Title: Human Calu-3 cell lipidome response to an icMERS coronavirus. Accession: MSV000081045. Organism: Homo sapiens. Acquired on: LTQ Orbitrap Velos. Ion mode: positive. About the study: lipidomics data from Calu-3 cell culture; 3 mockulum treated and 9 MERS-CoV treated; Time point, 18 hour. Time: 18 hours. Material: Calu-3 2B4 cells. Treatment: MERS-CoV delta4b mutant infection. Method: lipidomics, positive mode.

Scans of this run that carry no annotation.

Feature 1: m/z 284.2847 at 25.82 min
strong (>30%): 249.2206 266.2530 267.2270
medium (5-30%): 247.2214 248.2102
weak (<5%): 129.1006 142.0464 143.1275 150.0428 151.1508 164.1070 165.1141 171.0832 178.1797 185.1203 192.1908 200.1999 213.1359 214.1658 227.2641 228.1960

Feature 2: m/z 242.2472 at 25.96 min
strong (>30%): 207.2241 224.1366 225.1437
medium (5-30%): 98.1146 100.0627 103.0113 130.1173 139.9961 145.9026 151.0932 159.1074 169.1645 171.0990 183.1595 184.9851 186.9306 195.9950 197.1223 199.2283 200.1328 226.1427
weak (<5%): 113.9901 116.0378 128.1122 133.0081 137.1239 144.9381 150.1501

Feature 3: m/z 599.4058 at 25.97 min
strong (>30%): 219.1740 220.1775 221.1806
weak (<5%): 91.9660 128.9536 247.0228 259.9165 275.0961 366.1924 418.9031 420.0934 487.8439 538.4017

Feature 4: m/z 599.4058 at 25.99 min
strong (>30%): 219.0761 220.0748 221.0822
medium (5-30%): 581.5447 582.3765
weak (<5%): 203.1779 525.6891 526.4139 580.4974 591.0284

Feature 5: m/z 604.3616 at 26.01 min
strong (>30%): 166.0223 604.3617
medium (5-30%): 167.0264 219.1740 220.1777 221.1812 384.1892 385.1924 386.1953
weak (<5%): 128.9531 168.0271 218.2567 241.1553 242.1601 246.0124 249.2930 406.4339 439.4032 487.8686 521.7954

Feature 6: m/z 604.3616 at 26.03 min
strong (>30%): 166.0075 384.3512 385.2676 386.1880 519.3595 546.5476 586.6164
medium (5-30%): 236.0739 242.2603 265.2999 267.2548 305.3804 322.1600 323.0949 326.3214 335.2531 387.2031 446.4293 457.2090 505.4231 518.4537 520.3610 544.2579 545.8021 558.2926 573.5872 587.4434 593.2324

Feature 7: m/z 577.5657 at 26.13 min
strong (>30%): 282.2197 308.2913
medium (5-30%): 270.2249 273.3107 291.2813 296.2516 559.6442 560.6841 569.0140
weak (<5%): 163.0436 265.2846 279.1431 360.3188 492.1816 493.2350 517.7156 519.4385 522.5447 542.6636 561.6483

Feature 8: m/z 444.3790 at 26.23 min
strong (>30%): 311.3531 427.4083 429.1656
medium (5-30%): 167.1012 177.0015 226.2624 238.2594 272.1619 305.2952 312.2700 323.1871 326.2847 327.1813 356.1174 359.1324 360.2052 368.2638 381.3801 384.3472 385.4045 386.1729 389.2827 399.3713 401.0761 408.4243 409.3139 428.0790 435.0128

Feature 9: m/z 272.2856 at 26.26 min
strong (>30%): 237.2920 254.2534 255.1738
medium (5-30%): 71.0100 72.1034 89.9313 122.1595 124.1266 129.1556 132.9870 136.1277 149.0232 173.1055 186.9577 198.1892 201.2428 224.1127 226.8920 228.1963 230.1842 232.1713 245.1909
weak (<5%): 145.1353 151.9524 212.1729 229.1340

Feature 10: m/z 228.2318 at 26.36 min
strong (>30%): 175.1016 193.1212 211.1535
medium (5-30%): 210.1694
weak (<5%): 88.0355 95.1048 151.0849 155.1193

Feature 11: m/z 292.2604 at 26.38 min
strong (>30%): 128.9532 292.2620
medium (5-30%): 94.0334 109.1006 117.8519 194.8658 195.1840 260.0482

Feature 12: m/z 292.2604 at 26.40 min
strong (>30%): 275.2478
medium (5-30%): 109.0312 149.1140 153.0857 167.2116 205.2386 209.1037 219.2790 249.2596 276.2786 277.3472
weak (<5%): 81.0340 107.1200 111.1392 125.1222 128.9143 151.1631 155.0894 163.1243 165.0447 179.2083 207.2251 207.9263 211.2010 235.1911 247.1954 248.2482 273.8809

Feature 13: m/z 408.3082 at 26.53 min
strong (>30%): 221.1191 250.1292 266.1459 362.3000 363.2558 390.2592 391.3666
medium (5-30%): 177.1248 220.1572 222.2281 249.1993 292.2428 294.2456 326.2237 327.2401 349.2461 364.3745 406.4680
weak (<5%): 179.0475 240.1810 282.2644 295.0905 306.2756 307.3300 324.2680 334.3520 348.4308 372.3192

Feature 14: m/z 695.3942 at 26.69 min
strong (>30%): 353.1878 581.2789 637.3408
medium (5-30%): 204.0326 312.1647 358.6895 381.9725 384.2407 396.0840 419.9402 497.2637 518.0919 525.2117 570.5103
weak (<5%): 91.9489

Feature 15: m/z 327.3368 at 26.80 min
strong (>30%): 250.9333 309.2888
medium (5-30%): 174.9908 243.2121 255.2235 291.2941 310.3173
weak (<5%): 123.0814 133.0863 151.1979 179.1177 197.1248 267.1142 268.2879 281.2129 282.3044 285.2919 295.2668 311.3599

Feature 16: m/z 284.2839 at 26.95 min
strong (>30%): 249.1975 267.2367
medium (5-30%): 247.2589 248.2354 266.1912
weak (<5%): 150.0496 165.0649 214.1658 228.1709

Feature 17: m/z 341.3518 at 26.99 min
strong (>30%): 128.9534
medium (5-30%): 95.0846 128.0327 182.1697 190.0575 195.8899 234.9164 246.2643 271.2815 274.9712 283.2796 298.0078 307.3015 324.9861

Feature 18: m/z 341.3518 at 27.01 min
strong (>30%): 281.2231 313.3868 323.3265 324.3456
medium (5-30%): 83.0339 85.0333 123.0346 140.1405 147.1815 165.0407 184.8386 221.2015 233.1686 242.2373 247.2664 249.2719 255.2982 263.2006 267.1986 269.2321 271.2467 277.2730 285.1522 286.1896 299.2727 306.3119 325.0970 326.1048

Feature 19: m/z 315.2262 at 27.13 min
strong (>30%): 315.2269
medium (5-30%): 117.0696
weak (<5%): 101.0206 112.9175 133.0766 155.8035 173.9198 203.1425 217.1587 230.0132 231.1755 246.1311 257.8882 262.9492 296.2917 297.2976

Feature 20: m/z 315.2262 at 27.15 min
strong (>30%): 117.1219 297.3527
medium (5-30%): 111.0290 135.0480 149.1584 167.0925 171.1136 187.0737 189.1633 203.2061 217.2213 219.1893 233.2455 241.2197 243.2549 245.1771 254.1969 255.0994 260.2957 269.2720 279.2337 296.3486 298.2024 299.1946
weak (<5%): 174.9052 179.0083 256.0966 270.2067

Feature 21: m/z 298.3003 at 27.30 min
strong (>30%): 263.2737 281.2613
medium (5-30%): 280.2953
weak (<5%): 165.1652 179.1743 228.2631 242.2241 256.3113 261.2533 262.2902

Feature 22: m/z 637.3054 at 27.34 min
strong (>30%): 525.1785 581.2397 637.3015
medium (5-30%): 337.0233 353.1877 393.0862
weak (<5%): 133.0858 147.1163 165.0310 297.1240 449.1483 469.1170 581.3257

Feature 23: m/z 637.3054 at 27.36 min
strong (>30%): 581.3071
medium (5-30%): 628.9563
weak (<5%): 353.1802 502.9497 525.2826 629.5994

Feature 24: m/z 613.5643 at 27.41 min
strong (>30%): 502.5497 595.5144 596.5132
medium (5-30%): 303.2545 318.3098 342.7275 356.3469 357.2185 358.1109 393.3764 407.3224 413.4474 435.3610 460.6638 471.1561 474.5281 475.4633 486.6903 528.3707 529.2601 531.5188 553.3052 555.4953 556.3541 577.5511 590.9710 597.7713 605.2316

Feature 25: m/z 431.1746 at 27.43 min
strong (>30%): 160.9624 224.9789 311.3035 319.1146 321.0232 375.1510
medium (5-30%): 179.0021 279.2108 303.3690 312.2883 335.2253 343.0666 357.2715 371.3022 376.1682 413.4252 414.3506
weak (<5%): 129.0132 243.1107 255.1499 271.2924 281.2493 342.0264 359.1964 361.0955 373.4207 387.0604 395.4002

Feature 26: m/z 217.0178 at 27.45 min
strong (>30%): 155.0668 157.0625 173.0956 199.0877
medium (5-30%): 88.9402 119.0801 123.1596 129.0884 129.9382 135.0621 158.0390 161.1844 175.1166 202.1277
weak (<5%): 114.1009 133.1346 147.1111 176.0557 189.2353 192.7690 200.0829

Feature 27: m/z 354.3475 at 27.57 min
strong (>30%): 102.9872 175.1132 336.3419
medium (5-30%): 109.0845 213.1095 294.1596 295.2118 318.2970 320.1911 337.3467
weak (<5%): 118.9307 120.1178 168.1093 172.1452 194.1983 207.1168 226.1003 227.9807 251.1871 264.2676 265.3168 267.0711 280.2657 291.9470 296.3385 298.7992 308.2434 319.1980

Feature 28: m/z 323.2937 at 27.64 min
strong (>30%): 109.1010 113.0595 123.1167 137.1324 151.1480 155.1069 277.2885 305.2834 323.2917
medium (5-30%): 95.0852 97.1009 111.1167 123.0802 127.0754 137.0961 141.0911 151.1115 165.1277 165.1637 169.1221 179.1435 179.1797 183.1379 193.1953 197.1543 211.1697 221.1900 225.1851

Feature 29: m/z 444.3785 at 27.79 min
strong (>30%): 109.1012 300.3258 311.2939 426.4305
medium (5-30%): 117.9062 128.9532 160.9886 162.7986 237.0498 274.9097 297.1973

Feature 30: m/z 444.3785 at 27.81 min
strong (>30%): 300.2877 426.4576
medium (5-30%): 96.9998 223.1196 304.2804 311.1891 338.2748 340.3381 341.2248 359.2203 360.1664 366.6773 367.2924 373.3893 384.1306 387.2633 388.4187 398.3235 400.7336 408.4262 427.3968 429.1738
weak (<5%): 150.9690 285.2440 290.0659 297.2705 314.2558 417.1802

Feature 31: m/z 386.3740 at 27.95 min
strong (>30%): 368.4100 369.3770
medium (5-30%): 300.7121 304.2564 326.3745 328.1334 330.3685
weak (<5%): 172.0853 211.1646 217.2320 218.0727 231.1772 243.1256 254.2059 260.0757 261.0128 274.3434 281.1715 284.3382 294.2006 323.3022 327.3131 340.3943 353.2915

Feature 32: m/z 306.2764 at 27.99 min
strong (>30%): 288.2727 289.2241
medium (5-30%): 109.0927 136.9567 148.0880 149.0773 150.1330 154.1789 164.1324 167.0229 180.1978 187.0480 204.1947 205.1628 221.1287 224.2310 229.2192 233.1330 243.0853 248.2818 249.0733 251.1224 260.2477 261.1552 265.0814 271.2919 287.2731 290.1310

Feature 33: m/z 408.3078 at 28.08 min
strong (>30%): 221.2341 312.2183 342.2395 363.3186 374.2210 390.3078 391.3303
medium (5-30%): 97.0925 123.0715 220.1824 249.1803 250.1779 251.1358 261.2716 266.2026 273.2097 278.2353 308.2492 310.2186 326.2570 327.2158 334.3133 344.2698 345.1922 348.2170 350.2916 364.7277 399.8565

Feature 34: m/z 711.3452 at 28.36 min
strong (>30%): 369.1823
medium (5-30%): 124.1516 128.9140 138.9053 155.1873 362.7049 369.8214 416.1139 434.8630 447.1698 481.2227 504.0155 520.2373 552.9069 597.6182

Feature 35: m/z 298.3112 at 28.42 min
strong (>30%): 244.2864 281.3150
weak (<5%): 95.1100 129.0696 137.1196 143.1498 198.2110 205.2171 225.2611 228.2737 241.2717 282.1797

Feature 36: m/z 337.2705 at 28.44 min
strong (>30%): 337.2716
medium (5-30%): 95.0854
weak (<5%): 97.1010 109.1013 123.1165 137.1327 149.1315 168.1282 203.8702 222.2037 307.2817 317.6565 319.3179

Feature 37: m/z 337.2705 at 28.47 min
strong (>30%): 307.2507 319.3199
medium (5-30%): 85.1063 97.0943 123.0299 151.0493 239.2038 277.1531 279.2654 281.0630 283.2098 292.2358 301.1844 310.2394 320.3614
weak (<5%): 95.0498 111.0286 165.0975 176.1681 181.1149 205.1129 235.1546 236.2021 245.0741 291.3572 305.2095 306.3163 307.8643

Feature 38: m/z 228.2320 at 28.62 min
strong (>30%): 128.0538 210.2040 211.1425
medium (5-30%): 60.0109 95.1284 98.1054 113.9843 125.0991 149.0935 151.1905 170.1676 175.1722 183.0737 186.1076 191.1958 191.9617 193.2459 196.2289
weak (<5%): 97.0492 118.0061 135.1234

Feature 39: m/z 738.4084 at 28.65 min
strong (>30%): 738.4078
medium (5-30%): 213.1251 548.2731
weak (<5%): 191.1434 530.2639 720.3976

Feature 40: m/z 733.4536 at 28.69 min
strong (>30%): 184.0588 716.4358
medium (5-30%): 185.0882 259.0972 305.2437 394.4048 473.4269 478.0037 519.4230 592.7509 604.5093 629.1982 635.4573 648.3585 673.2966 674.1866 675.4597 689.4092 697.5939 698.5287 715.1765
weak (<5%): 293.0219 379.1279 490.2635 617.7612 633.5283 672.0029 676.5134

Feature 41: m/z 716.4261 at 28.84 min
strong (>30%): 207.0028 410.2393 548.1954 660.4129
medium (5-30%): 191.0957 285.1390 508.3561 547.0051 604.3553 659.2374 698.6400 699.5271
weak (<5%): 150.9921 165.0855 179.0447 183.9762 341.2434 426.3648 466.1525 601.5301 631.5224 654.1430

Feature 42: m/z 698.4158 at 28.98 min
strong (>30%): 508.3062 642.3767
medium (5-30%): 191.1221 452.3204 586.3589 600.6352 613.5571 663.4296 680.4987 681.5319
weak (<5%): 283.3495 323.2460 324.1825 327.3558 506.2643 575.5617 614.3381 640.3504 652.7338 653.4785 662.6427 679.7847 689.3647

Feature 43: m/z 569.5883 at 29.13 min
strong (>30%): 284.2945 285.2979 286.3011
weak (<5%): 128.9531 164.9195

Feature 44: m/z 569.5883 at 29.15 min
strong (>30%): 284.2825 285.2431 286.2479

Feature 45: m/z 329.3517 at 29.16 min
strong (>30%): 98.9840
medium (5-30%): 94.1060 128.9534 174.9916 175.0744 183.0639 195.0364 226.8861 299.3106 301.3277 311.3130

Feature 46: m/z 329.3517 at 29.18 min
strong (>30%): 250.9748 253.0591 311.2905 312.3092
medium (5-30%): 120.9950 123.0864 129.0300 135.0650 163.1147 175.1000 203.1900 204.2001 207.2652 209.1739 246.1691 252.0223 253.9514 255.1871 269.2589 273.2757 276.2612 283.3242 313.3247
weak (<5%): 177.0320 184.1371 245.1404 257.1974 268.3285

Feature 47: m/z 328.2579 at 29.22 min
strong (>30%): 300.3378
medium (5-30%): 251.1376 253.0346 298.3004 311.3840
weak (<5%): 254.2947 268.2739 271.1892 282.2679 292.1000 293.3489

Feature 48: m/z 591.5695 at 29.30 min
strong (>30%): 306.2994 307.2689 308.2591
medium (5-30%): 506.2571 507.2493 509.2845 531.5134 532.4945 533.4866 545.5412 556.4740 573.5798 574.5880
weak (<5%): 361.2555 375.4398 392.4253 409.2783 426.2868 438.4895 475.4189 503.6159 510.5790 515.6220 547.3153 555.5380 560.5890 571.4270 575.6089

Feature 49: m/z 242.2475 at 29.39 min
strong (>30%): 224.2389 225.2540
medium (5-30%): 88.0189 98.0460 141.1698 156.1674 166.0054 172.0817 180.1097 182.0905 183.0959 189.1781 197.0229 200.1831 201.2536 202.0047 206.2537 207.2040
weak (<5%): 89.0625 123.0674 129.9970 142.1705

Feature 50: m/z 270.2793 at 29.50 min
strong (>30%): 252.3087 253.2347
medium (5-30%): 112.1515 129.0800 131.0371 137.1739 138.1077 163.1700 163.8320 169.1287 183.1365 186.8911 201.2537 203.0168 206.9979 210.0807 212.1837 213.1568 227.1870 229.1933 234.0273 235.9742 238.2929 242.2408
weak (<5%): 188.1724 224.2155 228.1283 254.1227

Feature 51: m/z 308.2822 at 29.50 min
strong (>30%): 164.9197 273.2559 290.1762 291.2674
medium (5-30%): 120.1632 128.1066 141.1146 207.9550 261.2376 294.7389
